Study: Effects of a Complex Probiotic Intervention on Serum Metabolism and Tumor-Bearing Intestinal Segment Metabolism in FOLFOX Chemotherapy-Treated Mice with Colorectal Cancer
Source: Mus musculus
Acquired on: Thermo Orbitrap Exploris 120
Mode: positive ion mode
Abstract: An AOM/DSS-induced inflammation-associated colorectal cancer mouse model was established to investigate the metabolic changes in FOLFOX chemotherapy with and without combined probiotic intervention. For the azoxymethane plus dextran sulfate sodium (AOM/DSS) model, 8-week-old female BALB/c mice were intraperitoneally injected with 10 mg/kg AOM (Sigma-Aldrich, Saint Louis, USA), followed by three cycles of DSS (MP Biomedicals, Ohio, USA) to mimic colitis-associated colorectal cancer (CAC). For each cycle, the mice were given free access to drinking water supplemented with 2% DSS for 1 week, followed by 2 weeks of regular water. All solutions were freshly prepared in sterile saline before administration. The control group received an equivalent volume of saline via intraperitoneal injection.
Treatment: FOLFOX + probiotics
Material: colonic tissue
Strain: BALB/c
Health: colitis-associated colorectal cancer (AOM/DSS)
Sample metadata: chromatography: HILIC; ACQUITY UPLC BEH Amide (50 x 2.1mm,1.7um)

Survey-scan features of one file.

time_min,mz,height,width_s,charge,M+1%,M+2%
3.33,613.976,4.6e5,3,-,-,-
3.33,575.936,4.2e5,4,-,-,-
3.33,750.897,3.8e5,3,-,-,-
3.33,872.918,3.3e5,3,-,-,-
3.33,593.971,3.2e5,3,-,-,-
3.33,299.009,2.9e5,3,-,-,-
3.33,380.040,2.7e5,3,-,-,-
3.35,210.956,3.1e6,7,-,-,-
3.35,133.074,2.8e6,4,-,-,-
3.35,246.032,2.1e6,3,-,-,-
3.35,325.184,9.9e5,3,-,-,-
3.35,268.014,8.6e5,3,-,-,-
3.35,339.062,6.4e5,3,-,-,-
3.35,493.933,5.9e5,5,-,-,-
3.35,511.970,4.6e5,4,-,-,-
3.35,471.951,4.3e5,4,-,-,-
3.35,555.934,4.0e5,5,-,-,-
3.35,152.022,3.7e5,5,-,-,-
3.35,533.951,3.5e5,7,-,-,-
3.35,701.914,3.2e5,4,-,-,-
3.35,615.954,3.2e5,4,-,-,-
3.36,116.082,1.8e6,3,-,-,-
3.36,504.888,1.3e6,7,-,-,-
3.36,351.995,1.2e6,3,-,-,-
3.36,294.938,5.6e5,8,-,-,-
3.36,129.957,5.6e5,7,-,-,-
3.36,303.202,5.3e5,3,-,-,-
3.36,522.925,5.2e5,7,-,-,-
3.36,391.989,4.7e5,5,-,-,-
3.36,595.952,4.4e5,5,-,-,-
3.36,427.962,4.4e5,3,-,-,-
3.36,566.889,3.7e5,7,-,-,-
3.36,348.926,3.4e5,9,-,-,-
3.36,130.958,3.2e5,8,-,-,-
3.36,373.979,3.0e5,3,-,-,-
3.37,422.885,3.3e6,6,-,-,-
3.37,400.903,1.9e6,8,-,-,-
3.37,309.986,1.1e6,7,-,-,-
3.37,462.903,9.8e5,5,-,-,-
3.37,546.886,7.5e5,5,-,-,-
